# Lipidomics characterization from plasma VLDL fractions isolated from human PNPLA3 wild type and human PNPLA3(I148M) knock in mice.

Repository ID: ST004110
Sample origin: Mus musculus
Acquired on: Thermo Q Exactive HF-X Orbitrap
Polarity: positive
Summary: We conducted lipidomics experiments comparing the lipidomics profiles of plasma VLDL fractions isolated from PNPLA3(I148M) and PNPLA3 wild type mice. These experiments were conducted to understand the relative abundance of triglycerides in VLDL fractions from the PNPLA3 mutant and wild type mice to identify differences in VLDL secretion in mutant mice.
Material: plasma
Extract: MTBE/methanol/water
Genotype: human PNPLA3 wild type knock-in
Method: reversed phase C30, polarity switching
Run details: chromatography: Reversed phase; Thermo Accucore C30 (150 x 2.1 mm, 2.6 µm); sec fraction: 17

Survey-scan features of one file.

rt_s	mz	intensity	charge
1401	243.1565	2.4e5	-
1401	743.6780	2.1e5	-
1401	252.9095	1.6e5	-
1402	918.8853	3.7e5	1
1402	337.2342	1.6e5	-
1402	547.2892	1.4e5	-
1403	432.2383	2.0e5	-
1403	231.1199	1.9e5	-
1403	969.9992	1.9e5	-
1403	268.1397	1.8e5	-
1403	1044.0312	1.7e5	-
1403	385.2926	1.5e5	-
1403	335.9781	1.7e5	-
1403	876.7593	1.5e5	-
1403	830.7101	1.4e5	-
1405	740.5776	2.4e5	-
1405	214.0897	2.1e5	-
1405	369.2976	1.9e5	-
1405	1028.0110	1.9e5	-
1406	240.1454	1.6e5	-
1406	217.1197	1.5e5	-
1407	475.3937	1.8e5	-
1407	419.3150	1.8e5	-
1407	267.1434	1.6e5	-
1407	524.3674	1.4e5	-
1408	589.6034	2.0e5	-
1408	384.3473	1.9e5	-
1408	582.5648	1.8e5	-
1408	311.1827	1.8e5	-
1408	323.1825	1.7e5	-
1409	248.1242	2.4e5	-
1409	331.2091	2.1e5	-
1409	677.6628	2.1e5	-
1409	962.9113	1.8e5	-
1409	277.2021	1.6e5	-
1409	311.2078	1.3e5	-
1409	1154.1531	3.4e5	1
1409	343.2242	2.0e5	-
1409	1078.1652	1.8e5	-
1409	261.1961	1.8e5	-
1409	249.1562	1.5e5	-
1410	248.1120	2.0e5	-
1410	329.2445	1.7e5	-
1410	207.1492	1.7e5	-
1410	335.2189	1.5e5	-
1410	325.2597	1.4e5	-
1411	241.2022	2.0e5	-
1411	227.1866	2.0e5	-
1411	265.2022	1.9e5	-
1411	806.8152	1.7e5	-
1411	309.2033	1.6e5	-
1411	339.1775	1.5e5	-
1411	343.2457	1.3e5	-
1411	353.2296	1.3e5	-
1412	279.1063	4.3e5	-
1412	297.1670	1.9e5	-
1412	453.3251	1.5e5	-
1413	577.5128	1.8e5	-
1414	740.7020	2.2e5	-
1414	286.2376	2.1e5	-
1414	554.5330	1.9e5	-
1414	730.6615	1.8e5	-
1414	440.3138	1.2e5	-
1415	841.8846	2.0e5	-
1415	990.8662	1.9e5	-
1416	339.1389	5.1e5	-
1416	946.9169	3.4e5	1
1416	444.3237	2.1e5	-
1416	224.9093	2.0e5	-
1416	270.1424	1.9e5	-
1416	212.1758	1.9e5	-
1416	310.1122	1.8e5	-
1416	392.2880	1.6e5	-
1416	240.1530	1.6e5	-
1416	360.3236	1.5e5	-
1417	309.1304	2.4e5	-
1417	262.0503	1.9e5	-
1417	1044.0307	2.0e5	-
1417	1009.0616	1.9e5	-
1417	420.3316	1.6e5	-
1418	313.1619	2.1e5	-
1418	267.1434	1.9e5	-
1418	1041.0509	1.8e5	-
1419	909.9780	3.1e5	-
1419	913.9382	2.6e5	-
1419	365.1922	2.4e5	-
1419	325.1983	2.1e5	-
1419	469.3930	2.0e5	-
1419	217.1197	1.9e5	-
1419	998.0320	1.8e5	-
1419	257.1360	1.8e5	-
1419	617.6346	1.5e5	-
1420	936.8952	2.4e5	-
1420	430.3642	2.3e5	-
1420	268.1398	2.0e5	-
1420	210.0986	1.9e5	-
1420	222.1348	1.8e5	-
1420	214.1801	1.8e5	-
1420	272.1856	1.4e5	-
1421	770.6900	3.8e5	-
1421	1012.0153	2.8e5	-
1421	1124.1400	2.1e5	-
1421	743.6776	1.8e5	-
1421	304.1211	1.5e5	-
1421	381.3403	1.5e5	-
1422	785.6889	4.4e5	-
1422	369.3506	2.5e5	-
1422	204.1595	2.4e5	-
1422	1100.0933	2.3e5	-
1422	1084.0743	1.8e5	-
1423	920.9003	4.7e5	-
1423	752.5213	2.8e5	-
1423	1071.9392	2.1e5	-
1423	210.0850	1.7e5	-
1423	432.2806	1.6e5	-
1423	876.7602	1.6e5	-
1423	384.3471	1.6e5	-
1423	1023.1058	1.6e5	-
1423	220.1057	1.5e5	-
1424	1182.1846	2.4e5	-
1424	214.0897	2.3e5	-
1424	267.1567	1.9e5	-
1424	311.2077	1.7e5	-
1424	1078.1656	1.8e5	-
1425	686.6552	1.7e5	-
1425	293.1722	1.5e5	-
1425	224.1499	1.5e5	-
1426	921.9041	2.7e5	-
1426	232.1544	2.4e5	-
1426	261.2424	2.1e5	-
1426	658.5105	2.0e5	-
1426	345.1884	1.9e5	-
1426	224.9103	1.9e5	-
1427	210.0985	2.0e5	-
1427	466.3761	1.7e5	-
1427	1035.0785	1.5e5	-
1427	309.1534	1.5e5	-
1427	357.1519	1.4e5	-
1428	421.3519	2.1e5	-
1428	337.1601	1.8e5	-
1428	547.2887	1.6e5	-
1428	420.3315	1.5e5	-
1428	775.6946	1.4e5	-
1428	481.4438	1.4e5	-
1428	255.1449	1.4e5	-
1429	211.0965	2.1e5	-
1429	311.1827	1.9e5	-
1429	453.3255	1.8e5	-
1430	359.1674	4.3e5	-
1430	272.9697	2.6e5	-
1430	341.2298	1.5e5	-
1431	517.2565	4.9e5	1
1431	740.5779	2.3e5	-
1431	941.9686	2.2e5	-
1431	981.0297	1.9e5	-
1431	407.3346	1.8e5	-
1431	1041.0515	1.8e5	-
1431	281.1594	1.7e5	-
1431	321.2642	1.7e5	-
1431	209.1649	1.6e5	-
1431	339.2139	1.4e5	-
1431	361.2331	1.4e5	-
1431	331.1124	4.8e5	-
1431	751.6328	2.6e5	-
1431	301.1263	2.2e5	-
1431	432.2381	2.1e5	-
1431	1013.0193	2.0e5	-
1431	1069.0825	1.8e5	-
1431	874.7860	1.7e5	-
1431	235.1178	1.7e5	-
1431	255.2178	1.7e5	-
1431	674.6202	1.6e5	-
1431	524.3674	1.4e5	-
1432	263.0815	1.6e5	-
1432	293.1971	1.5e5	-
1432	360.3235	1.5e5	-
1432	876.7590	1.3e5	-
1433	444.3238	2.3e5	-
1433	258.1561	1.9e5	-
1433	313.1981	1.7e5	-
1434	1021.1028	4.8e5	-
1434	969.9991	2.3e5	-
1434	1183.1870	2.2e5	-
1434	1009.0615	2.0e5	-
1434	998.0292	1.9e5	-
1434	983.9835	1.7e5	-
1434	571.4616	1.6e5	-
1434	564.5367	1.6e5	-
1434	325.2598	1.4e5	-
1435	938.0105	3.9e5	-
1435	356.2853	1.9e5	-
1435	1124.1388	1.8e5	-
1435	243.1565	1.7e5	-
1436	787.6892	2.3e5	-
1436	1084.0744	2.1e5	-
1436	408.3323	2.0e5	-
1436	1056.0435	1.9e5	-
1436	261.2424	1.8e5	-
1436	343.2457	1.5e5	-
1437	227.1002	3.9e5	-
